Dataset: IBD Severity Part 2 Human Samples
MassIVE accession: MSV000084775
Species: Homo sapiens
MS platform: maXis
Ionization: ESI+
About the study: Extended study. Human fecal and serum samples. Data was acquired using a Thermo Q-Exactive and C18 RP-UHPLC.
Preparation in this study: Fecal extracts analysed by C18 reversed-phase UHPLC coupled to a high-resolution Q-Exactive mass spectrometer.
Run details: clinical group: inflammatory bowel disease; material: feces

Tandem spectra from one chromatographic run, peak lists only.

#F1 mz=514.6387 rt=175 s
70.0647;4
86.0970;4
110.0699;5
114.0361;6
160.0414;100
161.0459;16
162.0357;7
162.0547;6
177.0313;4
177.9988;5
187.0627;5
187.0862;5
200.0351;4
201.1261;4
203.0483;4
203.1029;4
215.1344;7
217.0594;5
229.1555;7
255.0411;9
263.0486;4
271.1130;4
292.0613;4
298.0480;4
332.0533;7
335.1010;5
349.0854;47
350.0905;17
359.1021;4
420.0968;4
439.0789;4
468.0910;4
470.0744;4
470.1285;4
489.7631;4
495.1839;4

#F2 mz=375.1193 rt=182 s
87.0258;8
107.0482;21
114.0361;33
115.0213;6
122.0585;17
128.0520;5
148.0747;4
160.0417;100
161.0457;5
162.0527;10
163.0856;5
174.0566;7
180.0646;5
187.0528;6
189.0683;44
190.0717;4
191.0810;9
209.0373;4
215.0482;6
217.0593;18
218.0650;4
229.0632;4
243.0418;11
246.0873;8
255.0433;27
275.0668;4
295.1116;4
303.0796;5
305.0964;6
311.1035;15
323.1051;19
331.0768;8
332.0749;4
332.1061;5
349.0853;69
350.0890;13

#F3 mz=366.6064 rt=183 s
87.0256;17
107.0481;39
108.0515;5
114.0363;35
115.0189;5
120.0780;5
122.0600;13
126.0348;7
128.0530;5
136.0775;5
137.0713;5
148.0374;7
160.0416;100
161.0466;9
162.0507;7
163.0593;5
163.0879;8
180.0628;5
187.0522;10
189.0661;32
191.0751;6
215.0493;5
217.0601;11
229.0638;8
243.0431;16
243.1140;5
244.0464;6
255.0429;18
275.0690;7
285.0695;7
303.0760;8
323.1045;11
331.0747;12
349.0833;54
350.0913;10
351.0809;5

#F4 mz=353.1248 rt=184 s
87.0264;21
107.0479;34
114.0359;21
115.0218;8
122.0598;41
128.0529;15
143.0619;9
148.0760;7
160.0419;100
162.0542;19
163.0851;9
174.0596;9
187.0537;8
189.0683;88
190.0739;8
191.0801;15
197.0375;7
201.0676;7
209.0387;10
217.0598;16
229.0612;7
243.0412;22
243.1093;6
246.0871;17
255.0431;40
277.0978;10
295.1119;9
303.0812;9
305.0966;10
311.1009;30
323.1050;47
324.1091;9
331.0713;13
332.1051;9
349.0868;78
350.0870;16

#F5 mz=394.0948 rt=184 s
84.0438;5
114.0353;20
116.0684;5
120.0831;4
122.0599;6
129.1002;5
136.0746;20
142.0303;11
148.0738;8
150.0571;4
159.1093;4
160.0415;100
161.0409;4
184.9691;4
191.1176;4
227.0636;6
229.0259;4
234.0189;4
236.1043;5
245.0246;7
245.0807;4
252.0658;8
257.0118;4
262.0473;7
263.0266;4
265.0480;4
280.0575;27
281.0463;14
295.0209;4
298.0688;17
303.0810;5
306.0471;4
315.0907;5
338.6620;4
364.1677;5
365.0181;4

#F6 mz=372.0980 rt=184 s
69.0435;5
86.0949;8
87.0234;5
107.0487;30
114.0358;42
115.0197;8
120.0802;6
122.0585;24
128.0524;7
134.0601;11
148.0731;6
160.0422;100
161.0437;6
162.0540;13
163.0848;8
174.0599;6
187.0526;9
189.0686;48
191.0781;10
208.0607;5
215.1387;8
217.0610;25
229.0659;5
234.0181;5
235.0712;9
243.0448;14
254.0754;6
255.0435;28
275.0659;9
277.1003;5
283.1080;8
311.1009;7
323.1062;24
331.0753;11
332.1065;6
349.0844;86

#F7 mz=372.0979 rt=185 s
70.0662;6
86.0943;11
87.0247;10
107.0481;19
114.0360;35
115.0401;7
122.0587;14
128.0517;7
134.0591;8
160.0410;100
161.0414;7
162.0540;16
163.0849;9
174.0625;7
183.0579;8
187.0528;10
189.0687;40
191.0764;7
215.0446;7
215.1416;16
217.0610;13
218.0904;6
229.0627;9
243.0447;14
243.1391;6
246.0851;12
255.0443;18
263.0341;7
271.1098;7
277.1007;9
280.0605;13
305.0977;9
311.1060;13
323.1097;18
331.0777;12
349.0850;68

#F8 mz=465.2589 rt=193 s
70.0646;32
156.0468;80
157.0499;12
160.0425;6
171.1131;6
173.0730;52
174.0768;7
181.0953;9
184.0407;7
199.1095;8
201.0690;37
201.1198;7
215.1167;52
216.1194;10
243.1161;23
257.1399;20
260.1385;100
261.1431;15
262.1456;7
278.1469;8
280.1609;12
285.1337;12
298.1201;6
298.1748;13
302.1600;41
303.1624;9
319.1899;10
365.2232;16
365.7230;6
381.1566;12
399.1704;7
411.2623;7
413.7524;11
414.2519;17
428.2855;13
432.2666;8

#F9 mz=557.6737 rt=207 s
114.0356;6
122.0591;12
160.0423;100
161.0452;18
162.0468;4
174.0573;9
189.0628;7
191.0824;10
215.1374;6
217.0591;9
231.0791;3
248.9445;3
277.1038;5
295.1151;3
305.0970;5
311.1063;6
321.0804;4
323.1047;34
324.1046;13
339.0985;4
340.1349;7
348.1024;4
349.0870;50
350.0877;11
351.0869;4
366.1039;8
421.1130;3
458.1436;4
470.1460;7
474.0783;3
498.1357;4
517.1824;4
527.1550;7
527.6672;4
529.1785;5
555.1557;5

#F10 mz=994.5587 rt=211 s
768.3776;100
769.3817;34
770.3947;13
807.9850;4
991.4388;5
994.5446;40

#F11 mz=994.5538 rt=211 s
508.2471;4
637.2957;3
672.3318;3
768.2938;4
768.3791;100
769.3787;36
770.3885;12
863.4812;3
994.5433;55

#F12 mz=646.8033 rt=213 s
70.0606;3
127.0383;4
160.0431;4
163.0597;4
177.0594;4
323.1104;5
340.1299;5
457.2091;5
458.2060;4
526.7526;10
535.7664;13
536.2750;10
536.7731;9
537.2634;4
556.7615;3
557.2785;6
565.7705;23
566.2748;21
566.7805;8
567.2820;6
599.2833;4
616.7906;25
617.2913;21
617.7994;12
634.1619;4
643.9517;4
644.0081;100
644.2032;4
645.0076;15
646.7972;80

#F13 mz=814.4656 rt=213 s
180.1002;7
193.1178;5
197.0732;4
459.0563;4
545.3464;5
574.3776;15
585.2934;7
592.3891;16
622.0399;5
634.3891;10
635.3963;5
754.4389;62
755.4413;25
756.4435;8
814.4602;100

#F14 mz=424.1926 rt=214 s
84.0810;7
84.9584;5
110.0719;4
120.0818;9
124.0751;30
130.0866;5
148.0774;5
161.0468;5
165.0193;7
180.1022;100
181.1068;8
303.1683;13
422.2636;4

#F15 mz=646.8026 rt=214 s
239.0002;4
403.2499;5
535.7664;6
536.2623;8
556.7720;5
566.2693;8
616.7779;12
617.2892;7
617.7902;4
644.0089;100
645.0203;24

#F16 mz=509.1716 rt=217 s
120.0809;8
160.0424;6
183.0795;6
210.0879;8
226.0779;6
229.0957;11
229.1217;7
240.0904;14
241.0965;33
242.1073;7
255.1115;56
256.1170;6
257.1322;6
283.1058;100
284.1049;10
301.1156;80
302.1229;19
333.1299;32
347.0713;6
355.3828;6

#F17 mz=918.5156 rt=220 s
188.1113;4
273.1208;4
360.1464;4
897.9025;4
918.5050;100

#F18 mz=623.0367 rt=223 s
331.9540;4
333.9529;4
351.9595;7
353.9557;4
393.9699;16
413.9784;10
415.9726;12
455.9876;18
475.9941;19
477.9898;34
478.9849;5
540.0063;89
541.0075;13
558.0165;25
559.0219;4
623.0320;100

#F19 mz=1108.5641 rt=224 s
1048.5366;21
1049.5424;11
1050.5076;3
1050.5542;4
1090.5209;4
1106.4808;4
1108.5505;100

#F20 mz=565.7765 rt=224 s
115.0350;3
145.0484;3
163.0582;2
165.0575;2
165.0891;3
180.0743;2
180.1001;2
215.1396;2
237.1239;4
263.1479;3
387.0851;4
426.1011;2
457.2066;12
457.7024;6
458.2130;6
484.7316;3
485.1430;2
485.2155;3
490.3628;3
507.2337;3
512.2435;13
512.7439;8
526.7540;24
527.2524;12
527.7566;7
535.7601;100
536.2633;54
536.7612;19
537.2657;9
556.7615;8
557.2692;4
558.2782;2
565.7717;59

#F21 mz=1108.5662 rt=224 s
414.1174;6
1024.7937;6
1048.5336;20
1049.5266;11
1066.3090;6
1108.5570;100

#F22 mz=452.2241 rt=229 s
124.0764;18
176.0753;5
180.1001;100
181.0604;5
181.1047;21
184.1424;5
208.0800;5
274.1439;7
298.1246;5
303.1687;29
304.1669;9

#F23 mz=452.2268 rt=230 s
124.0738;15
129.1013;5
138.0921;4
139.0130;5
166.0844;6
174.0646;5
180.1004;100
181.1032;14
292.1012;4
303.1695;14
304.1706;5
349.0757;12

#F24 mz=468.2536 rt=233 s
110.0702;8
145.0252;6
156.0739;8
271.1426;8
285.1592;33
286.1650;8
343.1650;18
344.1740;100
345.1746;21
365.0050;4
385.0508;9
465.2004;40
466.2000;16

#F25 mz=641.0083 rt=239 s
136.0764;41
148.0616;63
264.0215;42
360.1540;53
475.1655;37
493.2328;43
498.2365;44
516.2338;64
523.8295;35
524.7846;35
602.0259;83
603.0296;37
639.3047;100

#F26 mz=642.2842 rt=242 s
187.1379;19
211.1484;16
345.1404;67
346.1477;69
470.2271;70
471.2176;27
497.2501;15
514.2310;16
515.2180;17
552.2579;25
557.0905;15
602.0389;21
622.0317;18
623.2972;25
639.2491;19
639.3073;73
640.3007;40
642.2839;100

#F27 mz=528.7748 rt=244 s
146.0536;4
159.0823;3
284.1082;3
302.2193;4
317.1247;4
322.1102;4
335.0959;3
337.2527;4
355.0953;5
412.2790;5
457.2157;5
457.7224;3
463.1914;4
519.6819;4
520.2624;6
526.1643;4
528.7719;100

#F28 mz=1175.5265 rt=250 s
474.1784;5
591.3107;13
1072.3745;6
1113.0371;6
1129.5061;13
1130.5144;7
1147.5282;100
1148.5200;50
1149.5269;14
1150.5774;6
1175.5192;10

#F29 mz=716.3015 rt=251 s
229.1540;5
440.2110;6
536.8174;6
537.2363;5
554.2441;19
555.2590;6
556.2355;6
695.2198;5
716.3010;100

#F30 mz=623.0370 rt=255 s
289.9429;5
331.9557;6
351.9604;5
393.9711;13
413.9767;5
415.9712;10
455.9888;11
475.9908;17
477.9885;28
540.0057;80
541.0088;11
558.0159;23
623.0322;100

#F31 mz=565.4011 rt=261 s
124.0755;8
303.1788;5
412.2873;9
447.3670;4
470.2894;49
471.2872;9
494.3351;5
565.3979;100

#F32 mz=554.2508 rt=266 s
148.0050;1
500.2156;2
502.2498;1
518.2260;2
519.2275;1
536.2338;12
537.2397;3
538.2330;1
554.2467;100

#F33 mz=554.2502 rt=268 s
84.0790;1
484.2488;1
500.2144;2
518.2244;3
519.2228;1
520.2263;1
536.2333;12
537.2377;4
538.2424;1
554.2455;100

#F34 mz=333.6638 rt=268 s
81.0682;18
98.9745;31
105.0683;24
107.0853;57
109.0985;20
113.9843;25
138.0556;20
158.9956;48
170.9947;19
192.0153;23
213.1260;17
219.0188;18
226.1188;42
231.1374;37
235.1269;17
244.1312;98
245.1335;20
253.1374;100
256.0961;35
257.0951;15
265.1459;16
309.1384;16
315.1111;16
317.1161;15
324.6559;16
325.1592;22
333.6595;15

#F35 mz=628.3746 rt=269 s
76.0386;3
158.0801;5
199.1467;4
209.1315;5
213.1648;3
223.1461;2
227.1433;6
227.1740;3
241.1574;2
241.1936;3
319.2429;12
320.2463;4
337.2520;38
338.2558;9
412.2842;100
413.2876;30
414.2888;4
430.2963;24
431.2980;5
448.3014;3
554.2468;4
560.2714;3

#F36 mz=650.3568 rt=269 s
299.1411;3
325.1344;2
326.1201;2
327.1334;2
371.1659;2
411.1551;3
454.1711;2
475.1835;2
488.2927;3
489.3061;2
536.2545;2
554.2459;17
555.2587;3
556.2556;4
575.3130;2
616.2490;3
632.3461;3
650.3522;100

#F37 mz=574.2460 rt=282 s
84.0808;4
133.0999;4
142.9370;26
147.1134;4
179.0390;4
215.1767;3
227.1732;6
245.1556;6
254.1977;3
259.1725;3
299.1760;5
337.2495;5
345.1798;3
353.1236;4
355.2609;100
356.2660;33
357.2682;8
373.2731;25
374.2804;7
403.9806;4
454.2483;3
454.2940;53
455.2506;4
455.2972;16
471.2617;4
476.2756;25
477.2784;6
494.2933;4
553.2158;4
560.4056;3
574.2402;9

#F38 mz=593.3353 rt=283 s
162.1033;3
262.9304;4
343.1638;10
357.2716;3
415.3081;6
463.2133;3
494.3309;3
552.2482;3
590.2021;3
591.3243;5
593.3312;100

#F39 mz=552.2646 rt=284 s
357.2752;4
454.2947;100
455.3009;29
456.3062;5
472.1418;5
549.4011;33
550.4056;16

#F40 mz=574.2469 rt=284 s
121.0985;3
137.0607;3
142.9373;11
155.0843;3
159.1150;4
204.1413;3
245.1496;6
319.2411;4
337.2473;7
355.2634;100
356.2654;26
360.2969;3
373.2699;17
374.2782;5
394.1926;3
454.2949;17
455.3007;9
476.2685;11
477.2810;4
572.0416;3
